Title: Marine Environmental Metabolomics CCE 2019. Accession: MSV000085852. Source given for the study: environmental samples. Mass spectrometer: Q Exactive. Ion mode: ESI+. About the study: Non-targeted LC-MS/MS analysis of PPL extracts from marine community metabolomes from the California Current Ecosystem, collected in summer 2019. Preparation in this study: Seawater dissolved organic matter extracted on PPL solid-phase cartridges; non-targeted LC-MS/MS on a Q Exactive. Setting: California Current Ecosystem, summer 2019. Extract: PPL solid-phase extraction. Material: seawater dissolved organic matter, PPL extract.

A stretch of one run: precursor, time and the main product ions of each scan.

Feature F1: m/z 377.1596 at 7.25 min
```text
81.071 ... 24
109.065 ... 27
119.086 ... 28
173.096 ... 25
211.112 ... 26
213.128 ... 25
215.106 ... 30
225.129 ... 25
229.123 ... 28
239.107 ... 30
271.133 ... 26
299.128 ... 42
299.164 ... 33
313.143 ... 27
313.180 ... 45
331.154 ... 31
331.191 ... 28
341.175 ... 38
345.134 ... 30
359.148 ... 41
359.186 ... 57
377.158 ... 100
```

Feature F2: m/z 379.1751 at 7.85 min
```text
109.065 ... 39
123.081 ... 35
157.101 ... 38
159.117 ... 35
171.117 ... 46
173.096 ... 37
187.112 ... 35
213.128 ... 43
227.107 ... 40
241.122 ... 48
255.137 ... 47
259.133 ... 46
273.149 ... 35
283.133 ... 46
287.129 ... 37
301.144 ... 58
315.159 ... 42
315.196 ... 38
319.155 ... 46
361.162 ... 53
361.204 ... 38
379.174 ... 100
```

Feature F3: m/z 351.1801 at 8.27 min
```text
107.086 ... 55
119.086 ... 51
145.101 ... 52
157.101 ... 55
171.117 ... 51
173.096 ... 52
185.133 ... 56
213.127 ... 58
231.138 ... 53
241.123 ... 54
245.154 ... 68
255.139 ... 62
259.133 ... 53
273.148 ... 99
287.164 ... 77
301.143 ... 57
305.175 ... 58
315.159 ... 53
319.154 ... 66
333.170 ... 100
334.172 ... 54
351.179 ... 76
```

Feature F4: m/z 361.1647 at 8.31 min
```text
105.070 ... 23
119.086 ... 27
145.101 ... 32
157.101 ... 28
171.117 ... 26
199.112 ... 25
209.133 ... 27
223.148 ... 23
229.123 ... 23
241.122 ... 30
255.139 ... 30
269.154 ... 34
283.133 ... 34
283.169 ... 27
297.149 ... 31
297.185 ... 29
301.144 ... 28
315.159 ... 31
315.196 ... 25
343.154 ... 33
343.191 ... 43
361.163 ... 100
```

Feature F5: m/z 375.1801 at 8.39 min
```text
95.049 ... 17
107.086 ... 22
145.101 ... 18
171.117 ... 23
183.117 ... 22
185.096 ... 17
185.133 ... 19
213.128 ... 19
227.107 ... 17
227.141 ... 18
237.129 ... 20
241.123 ... 21
255.137 ... 23
269.152 ... 22
283.133 ... 22
297.148 ... 31
311.164 ... 19
315.159 ... 27
329.175 ... 23
357.170 ... 39
357.202 ... 29
375.179 ... 100
```

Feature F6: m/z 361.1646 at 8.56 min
```text
107.086 ... 36
119.086 ... 37
133.101 ... 36
145.101 ... 44
157.101 ... 43
159.117 ... 40
171.117 ... 48
199.112 ... 35
213.128 ... 38
241.122 ... 37
255.138 ... 53
269.154 ... 51
283.133 ... 46
283.170 ... 46
287.162 ... 36
301.144 ... 50
301.180 ... 37
315.159 ... 44
329.139 ... 37
343.154 ... 41
343.191 ... 48
361.163 ... 100
```

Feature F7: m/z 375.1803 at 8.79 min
```text
105.070 ... 19
107.086 ... 21
109.102 ... 19
119.086 ... 19
133.101 ... 23
157.101 ... 25
159.117 ... 22
161.096 ... 19
171.117 ... 22
227.108 ... 21
237.126 ... 20
241.122 ... 19
255.138 ... 20
269.154 ... 30
283.133 ... 22
297.148 ... 31
315.159 ... 23
329.174 ... 30
343.153 ... 32
357.168 ... 25
357.207 ... 31
375.179 ... 100
```

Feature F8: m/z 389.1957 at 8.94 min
```text
91.055 ... 16
93.071 ... 20
95.086 ... 18
105.070 ... 18
107.086 ... 23
119.086 ... 25
121.102 ... 17
133.101 ... 17
145.101 ... 19
159.117 ... 16
161.096 ... 17
171.117 ... 18
173.096 ... 16
197.133 ... 18
209.133 ... 18
311.164 ... 20
329.139 ... 17
329.175 ... 16
343.190 ... 19
357.169 ... 17
371.185 ... 34
389.195 ... 100
```

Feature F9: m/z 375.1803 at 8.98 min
```text
95.086 ... 25
105.070 ... 25
119.086 ... 24
157.101 ... 25
183.118 ... 25
195.117 ... 25
209.133 ... 28
215.107 ... 24
237.128 ... 24
241.123 ... 25
255.138 ... 35
269.154 ... 26
283.133 ... 27
297.149 ... 45
297.185 ... 33
301.900 ... 27
315.159 ... 29
343.154 ... 33
343.191 ... 24
357.167 ... 41
357.208 ... 39
375.178 ... 100
```

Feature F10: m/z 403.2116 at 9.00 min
```text
81.071 ... 51
95.086 ... 41
107.086 ... 72
109.101 ... 46
119.086 ... 59
121.101 ... 51
129.018 ... 100
131.086 ... 42
133.101 ... 50
135.081 ... 41
145.101 ... 57
157.013 ... 42
171.117 ... 47
173.097 ... 54
185.081 ... 44
199.113 ... 42
255.138 ... 43
297.186 ... 42
325.180 ... 52
339.196 ... 43
371.185 ... 48
385.200 ... 73
```

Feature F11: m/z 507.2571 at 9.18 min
```text
81.070 ... 14
83.050 ... 12
95.050 ... 18
95.086 ... 19
105.070 ... 18
107.086 ... 17
109.065 ... 17
109.102 ... 14
119.086 ... 22
121.065 ... 13
121.102 ... 14
131.086 ... 12
133.101 ... 24
135.081 ... 15
145.102 ... 16
147.081 ... 13
157.101 ... 12
159.117 ... 13
173.097 ... 16
175.112 ... 12
225.128 ... 13
507.265 ... 100
```

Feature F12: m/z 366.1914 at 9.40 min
```text
88.022 ... 22
107.086 ... 4
116.053 ... 57
119.086 ... 4
148.025 ... 100
229.123 ... 4
243.138 ... 4
271.136 ... 5
271.167 ... 5
285.185 ... 6
289.143 ... 4
289.180 ... 5
299.164 ... 4
303.196 ... 8
313.180 ... 4
317.138 ... 6
317.175 ... 6
331.153 ... 4
331.191 ... 19
349.163 ... 6
349.202 ... 9
366.192 ... 97
```

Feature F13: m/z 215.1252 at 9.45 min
```text
102.001 ... 100
103.005 ... 33
215.129 ... 67
```

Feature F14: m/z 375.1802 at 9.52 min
```text
93.070 ... 42
95.086 ... 38
105.070 ... 37
107.086 ... 38
109.065 ... 35
119.086 ... 43
133.101 ... 38
145.102 ... 43
157.102 ... 37
159.117 ... 36
187.112 ... 37
199.112 ... 36
237.129 ... 37
255.139 ... 55
269.154 ... 46
297.149 ... 43
297.186 ... 37
311.200 ... 35
315.159 ... 39
343.191 ... 41
357.207 ... 60
375.178 ... 100
```

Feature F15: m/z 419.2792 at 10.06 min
```text
81.071 ... 25
85.066 ... 31
93.070 ... 25
95.086 ... 36
107.086 ... 37
109.065 ... 21
109.101 ... 27
119.086 ... 26
121.101 ... 29
123.081 ... 20
131.086 ... 21
133.101 ... 33
135.081 ... 26
145.101 ... 33
149.097 ... 23
157.102 ... 20
173.097 ... 20
181.122 ... 38
209.117 ... 40
359.184 ... 20
401.233 ... 22
419.284 ... 100
```

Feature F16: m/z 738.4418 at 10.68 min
```text
83.050 ... 3
153.055 ... 4
181.050 ... 11
184.074 ... 3
191.107 ... 4
209.117 ... 42
219.102 ... 4
237.112 ... 100
265.180 ... 4
293.175 ... 33
355.174 ... 2
411.237 ... 11
549.484 ... 2
703.406 ... 21
```

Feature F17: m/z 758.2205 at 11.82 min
```text
91.058 ... 42
149.045 ... 23
167.055 ... 36
221.084 ... 11
225.043 ... 24
227.022 ... 5
239.095 ... 24
268.978 ... 4
281.051 ... 14
283.031 ... 6
285.010 ... 11
299.062 ... 100
324.985 ... 5
341.020 ... 3
342.997 ... 3
344.976 ... 18
355.070 ... 12
359.029 ... 39
415.037 ... 11
418.996 ... 3
429.089 ... 9
503.109 ... 3
```

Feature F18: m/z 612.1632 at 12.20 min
```text
91.058 ... 13
223.064 ... 29
225.043 ... 33
227.022 ... 8
268.978 ... 4
281.051 ... 14
283.031 ... 8
285.010 ... 17
297.082 ... 12
299.062 ... 100
303.020 ... 2
355.070 ... 42
373.081 ... 5
```

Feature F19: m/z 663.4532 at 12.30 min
```text
251.047 ... 2
327.078 ... 35
383.141 ... 52
439.203 ... 68
495.266 ... 100
551.329 ... 46
607.391 ... 26
663.452 ... 5
```

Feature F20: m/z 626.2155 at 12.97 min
```text
91.058 ... 61
149.045 ... 9
167.055 ... 10
223.064 ... 47
225.043 ... 36
227.022 ... 9
239.095 ... 3
268.978 ... 17
281.051 ... 11
283.030 ... 7
285.010 ... 58
297.083 ... 6
299.062 ... 69
303.020 ... 11
341.017 ... 4
342.997 ... 3
355.070 ... 100
359.028 ... 35
371.101 ... 25
373.081 ... 12
429.089 ... 14
445.119 ... 3
```
